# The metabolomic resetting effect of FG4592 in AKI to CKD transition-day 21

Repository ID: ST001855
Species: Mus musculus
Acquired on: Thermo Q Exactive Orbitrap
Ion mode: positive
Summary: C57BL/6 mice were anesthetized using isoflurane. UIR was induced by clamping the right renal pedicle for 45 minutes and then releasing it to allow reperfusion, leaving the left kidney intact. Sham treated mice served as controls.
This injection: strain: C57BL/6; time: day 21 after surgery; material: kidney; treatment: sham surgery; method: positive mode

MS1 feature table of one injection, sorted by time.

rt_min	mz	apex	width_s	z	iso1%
3.65	217.2	3.8e5	15	-	-
3.65	150.1	3.5e5	7	-	-
3.65	148.0	2.6e5	7	-	-
3.65	124.1	2.2e5	84	-	-
3.67	127.0	2.8e6	25	-	-
3.67	116.1	1.5e6	58	1	9
3.67	144.1	1.2e6	25	-	-
3.67	142.0	1.2e6	190	-	-
3.67	143.0	1.1e6	39	-	-
3.67	137.1	1.0e6	6	-	-
3.67	126.1	1.0e6	16	-	-
3.67	114.1	7.4e5	20	-	-
3.67	115.0	6.9e5	49	-	-
3.67	114.1	6.8e5	13	-	-
3.67	142.1	3.2e5	48	-	-
3.67	135.1	2.6e5	14	-	-
3.67	174.1	2.4e5	22	-	-
3.67	200.2	2.2e5	53	-	-
3.69	104.1	3.7e6	6	1	6
3.69	145.1	2.8e6	6	1	17
3.69	171.1	1.9e6	7	-	-
3.69	113.0	1.9e6	6	-	-
3.69	160.0	1.1e6	16	-	-
3.69	410.3	1.1e6	10	1	29
3.69	153.0	9.5e5	9	-	-
3.69	155.0	8.4e5	6	-	-
3.69	144.1	6.9e5	17	-	-
3.69	223.1	6.6e5	220	-	-
3.69	160.1	5.5e5	13	-	-
3.69	140.1	4.7e5	12	-	-
3.69	246.1	4.1e5	9	-	-
3.69	133.1	3.4e5	9	-	-
3.69	99.0	3.4e5	7	-	-
3.69	112.0	2.8e5	50	-	-
3.69	112.1	2.8e5	60	-	-
3.69	176.1	2.5e5	25	-	-
3.69	148.0	2.3e5	130	-	-
3.69	84.1	2.3e5	73	-	-
3.69	221.2	2.2e5	17	-	-
3.72	391.3	9.2e5	272	-	-
3.72	119.1	5.0e5	39	-	-
3.72	152.1	3.9e5	26	-	-
3.74	132.0	6.7e5	35	-	-
3.74	193.1	2.6e5	7	-	-
3.74	170.1	2.6e5	6	-	-
3.74	162.1	2.2e5	27	-	-
3.77	134.0	5.0e5	13	-	-
3.77	160.1	4.9e5	9	-	-
3.77	169.1	4.1e5	22	-	-
3.77	237.1	3.6e5	9	-	-
3.77	121.1	3.1e5	9	-	-
3.77	182.0	3.0e5	7	-	-
3.79	205.1	2.9e6	16	-	-
3.79	171.1	2.1e6	6	1	9
3.79	159.0	1.9e6	22	-	-
3.79	183.0	1.3e6	34	-	-
3.79	126.1	9.4e5	7	-	-
3.79	132.1	7.4e5	12	-	-
3.79	138.1	5.9e5	4	-	-
3.79	246.1	5.8e5	7	-	-
3.79	151.1	4.9e5	4	-	-
3.79	131.1	3.9e5	17	-	-
3.79	111.1	3.9e5	149	-	-
3.79	137.1	3.3e5	18	-	-
3.79	271.1	2.8e5	9	-	-
3.79	155.1	2.7e5	26	-	-
3.79	117.1	2.3e5	10	-	-
3.81	145.0	3.0e6	35	1	17
3.81	183.0	1.3e6	7	-	-
3.81	153.0	7.4e5	7	-	-
3.81	138.0	4.8e5	9	-	-
3.81	115.1	3.4e5	22	-	-
3.81	140.0	3.3e5	43	-	-
3.81	164.1	3.2e5	7	-	-
3.84	127.0	2.4e6	14	1	10
3.84	218.1	5.8e5	19	-	-
3.84	217.2	2.8e5	6	-	-
3.86	260.1	5.5e5	18	-	-
3.86	144.1	5.3e5	6	-	-
3.86	237.2	4.3e5	9	-	-
3.86	125.1	3.2e5	46	-	-
3.86	169.1	3.1e5	6	-	-
3.89	205.1	2.4e6	7	1	13
3.89	111.1	1.3e6	44	-	-
3.89	160.0	9.8e5	10	-	-
3.89	129.1	9.5e5	13	-	-
3.89	114.1	6.6e5	6	-	-
3.89	218.1	5.4e5	12	-	-
3.89	99.1	5.0e5	24	-	-
3.89	140.1	4.2e5	15	-	-
3.89	99.0	3.4e5	18	-	-
3.89	174.1	3.1e5	35	-	-
3.89	174.1	2.5e5	36	-	-
3.93	192.1	2.1e5	19	-	-
3.96	114.0	1.5e6	6	1	16
3.96	160.0	9.0e5	8	1	20
3.96	153.0	7.3e5	16	-	-
3.96	158.1	4.8e5	41	-	-
3.96	107.1	4.6e5	6	-	-
3.96	237.2	4.2e5	11	-	-
3.96	128.0	2.7e5	27	-	-
3.96	221.2	2.2e5	21	-	-
3.99	128.1	1.3e6	12	-	-
3.99	144.1	5.6e5	9	-	-
4.01	102.1	1.4e6	11	-	-
4.01	140.1	4.0e5	8	-	-
4.01	232.0	2.3e5	16	-	-
4.04	410.3	1.6e6	11	1	34
4.04	246.1	1.0e6	19	1	13
4.04	155.0	6.0e5	6	-	-
4.04	153.1	4.4e5	15	-	-
4.04	133.1	3.5e5	12	-	-
4.04	120.1	3.3e5	11	-	-
4.06	264.1	2.5e6	24	1	14
4.06	150.0	2.2e6	106	1	6
4.06	128.1	1.5e6	9	-	-
4.06	160.1	9.6e5	21	1	19
4.06	127.1	9.0e5	8	-	-
4.06	130.1	8.4e5	31	-	-
4.06	133.1	7.2e5	7	-	-
4.06	138.1	5.3e5	30	-	-
4.06	160.1	4.7e5	9	-	-
4.06	137.1	4.6e5	24	-	-
4.06	231.2	3.7e5	12	-	-
4.06	187.1	3.6e5	18	-	-
4.06	121.1	3.1e5	28	-	-
4.06	98.1	2.9e5	21	-	-
4.06	173.1	2.6e5	9	-	-
4.06	194.1	2.3e5	9	-	-
4.09	123.1	2.6e6	31	-	-
4.09	101.1	2.1e6	80	-	-
4.09	111.1	1.4e6	54	-	-
4.09	126.1	1.1e6	27	-	-
4.09	129.1	9.6e5	10	-	-
4.09	114.1	6.9e5	73	-	-
4.09	115.0	6.4e5	39	-	-
4.09	166.1	6.4e5	13	-	-
4.09	144.1	5.9e5	11	-	-
4.09	107.1	5.7e5	24	-	-
4.09	133.1	5.6e5	14	-	-
4.09	281.2	5.1e5	209	-	-
4.09	221.1	4.9e5	69	-	-
4.09	158.1	4.8e5	34	1	15
4.09	180.1	4.4e5	201	-	-
4.09	123.0	3.8e5	8	-	-
4.09	117.1	2.8e5	13	-	-
4.09	176.0	2.1e5	21	-	-
4.11	127.0	2.5e6	11	-	-
4.11	150.0	1.9e6	6	1	7
4.11	159.0	1.9e6	5	-	-
4.11	160.0	1.1e6	4	-	-
4.11	119.1	5.8e5	13	-	-
4.11	160.1	5.7e5	15	-	-
4.11	140.1	4.6e5	9	-	-
4.11	99.0	3.7e5	6	-	-
4.11	135.1	2.6e5	30	-	-
4.11	154.1	2.3e5	9	-	-
4.11	103.0	2.1e5	85	-	-
4.14	145.0	2.8e6	16	1	17
4.14	205.1	2.6e6	9	1	13
4.14	128.1	1.2e6	5	-	-
4.14	314.1	7.8e5	13	1	16
4.14	182.1	4.7e5	19	-	-
4.14	120.1	4.0e5	30	-	-
4.16	217.2	3.9e6	16	1	11
4.16	136.1	8.7e5	16	-	-
4.16	187.1	3.3e5	24	-	-
4.16	169.1	3.2e5	12	-	-
4.16	185.1	2.4e5	42	-	-
4.19	128.1	1.4e6	4	-	-
4.19	160.0	1.0e6	12	1	14
4.19	127.1	7.7e5	9	-	-
4.19	120.1	4.5e5	10	-	-
4.19	220.1	4.2e5	19	-	-
4.19	99.0	2.9e5	7	-	-
4.21	102.1	1.7e6	7	1	9
4.21	153.0	8.2e5	13	-	-
4.21	166.1	6.9e5	30	-	-
4.21	158.1	4.8e5	12	1	11
4.21	151.1	4.6e5	30	-	-
4.21	128.1	3.7e5	15	-	-
4.21	100.1	2.9e5	37	-	-
4.21	154.1	2.8e5	10	-	-
4.21	436.3	2.6e5	83	-	-
4.23	120.1	4.7e5	6	-	-
4.23	153.1	3.8e5	13	-	-
4.23	155.1	3.0e5	34	-	-
4.23	156.1	2.9e5	10	-	-
4.23	220.1	2.6e5	12	-	-
4.23	98.1	2.5e5	7	-	-
4.23	127.1	2.2e5	12	-	-
4.26	194.1	7.2e5	15	1	20
4.26	160.1	5.2e5	10	-	-
4.26	131.1	4.1e5	13	-	-
4.26	358.1	3.4e5	16	-	-
4.28	183.0	1.3e6	6	-	-
4.28	262.2	6.0e5	6	-	-
4.31	155.0	6.4e5	4	-	-
4.31	137.1	3.2e5	55	-	-
4.33	205.1	2.7e6	40	-	-
